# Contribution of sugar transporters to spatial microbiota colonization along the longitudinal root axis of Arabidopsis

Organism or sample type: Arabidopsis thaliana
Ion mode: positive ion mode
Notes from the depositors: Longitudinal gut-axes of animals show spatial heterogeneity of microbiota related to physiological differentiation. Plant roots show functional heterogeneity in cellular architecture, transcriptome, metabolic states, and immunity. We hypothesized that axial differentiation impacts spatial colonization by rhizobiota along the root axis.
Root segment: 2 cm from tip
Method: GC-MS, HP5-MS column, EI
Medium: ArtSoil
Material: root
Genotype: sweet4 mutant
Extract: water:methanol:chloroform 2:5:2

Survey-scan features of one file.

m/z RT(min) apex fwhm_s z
169.0 19.96 2.3e5 2 1
103.0 19.96 1.7e5 2 1
243.1 19.96 1.6e5 2 1
129.0 19.96 1.5e5 2 1
319.1 19.96 1.3e5 2 -
191.1 19.96 1.1e5 2 1
204.1 19.96 7.0e4 2 -
331.1 19.96 6.6e4 2 1
205.1 19.96 6.4e4 2 1
230.1 19.96 5.8e4 2 -
189.1 19.96 5.2e4 2 1
320.2 19.96 4.9e4 2 -
229.1 19.96 4.4e4 2 -
133.0 19.96 4.2e4 2 1
257.1 19.96 4.1e4 2 1
157.1 19.96 3.9e4 2 1
117.0 19.96 3.9e4 2 1
231.1 19.96 3.9e4 2 -
143.0 19.96 2.7e4 2 1
259.1 19.96 2.6e4 2 1
155.0 19.96 2.4e4 2 -
203.1 19.96 2.3e4 2 -
321.1 19.96 2.3e4 2 1
215.1 19.96 2.2e4 2 -
291.1 19.96 2.1e4 2 -
437.2 19.96 3.7e5 2 1
451.2 19.96 1.5e5 2 1
221.1 19.96 9.5e4 2 1
355.1 19.96 8.8e4 2 1
281.0 19.96 5.9e4 2 1
305.1 19.96 2.9e4 2 -
295.1 19.96 2.5e4 2 1
345.1 19.96 2.2e4 2 1
431.1 19.96 2.0e4 2 1
341.0 19.96 2.0e4 2 1
450.2 19.96 1.7e4 2 -
429.1 19.97 6.6e4 2 1
239.2 20.11 2.0e4 2 1
204.1 20.11 2.4e4 2 1
185.1 20.58 4.0e4 2 1
204.1 20.67 2.9e4 2 -
361.2 20.67 2.3e4 2 1
73.1 20.74 5.0e4 2 1
355.1 20.74 5.9e4 2 1
221.1 20.74 5.8e4 2 1
281.0 20.74 5.3e4 2 1
429.1 20.74 4.9e4 2 1
295.1 20.74 1.9e4 2 1
503.1 20.74 1.8e4 2 1
267.2 21.12 1.9e4 2 1
267.2 21.20 2.3e4 3 -
73.1 21.46 4.4e4 2 -
221.1 21.47 5.4e4 2 1
281.0 21.47 5.3e4 2 1
429.1 21.47 3.7e4 2 1
295.1 21.47 1.8e4 2 1
355.1 21.47 5.5e4 2 1
191.0 21.63 2.4e4 2 -
217.1 21.63 2.2e4 2 -
324.2 21.95 2.5e4 2 1
217.1 21.95 2.3e4 2 -
361.2 21.95 2.1e4 2 1
204.1 21.99 1.7e5 2 1
191.0 21.99 3.8e4 2 1
217.1 21.99 3.3e4 2 -
354.2 22.15 1.7e4 2 -
217.1 22.15 1.7e4 2 -
73.1 22.15 6.0e4 2 1
355.1 22.15 7.1e4 2 1
281.0 22.15 6.2e4 3 1
221.1 22.15 6.2e4 2 1
429.1 22.15 4.3e4 2 1
295.1 22.15 2.3e4 2 1
341.0 22.15 1.8e4 2 1
221.1 22.88 3.5e4 2 1
355.1 22.88 3.4e4 2 1
429.1 22.88 2.4e4 2 1
343.3 23.32 1.7e4 2 1
129.0 23.33 1.7e4 2 -
83.1 23.52 2.4e4 2 1
129.1 23.52 1.8e4 2 -
255.2 23.52 1.8e4 2 1
221.1 23.70 2.4e4 3 1
355.1 23.70 2.2e4 3 1
357.4 23.92 1.3e5 2 1
129.1 23.92 1.2e5 2 1
381.4 23.92 5.4e4 2 1
73.1 23.92 4.5e4 3 -
121.1 23.92 4.2e4 2 -
145.1 23.92 4.1e4 2 -
95.1 23.92 3.9e4 2 -
255.2 23.92 3.9e4 2 1
119.1 23.92 3.4e4 2 -
133.1 23.92 3.4e4 3 -
107.1 23.92 3.3e4 2 -
159.1 23.92 3.1e4 2 -
161.1 23.92 2.9e4 2 -
81.1 23.92 2.9e4 2 1
105.1 23.92 2.7e4 2 -
135.1 23.92 2.6e4 3 -
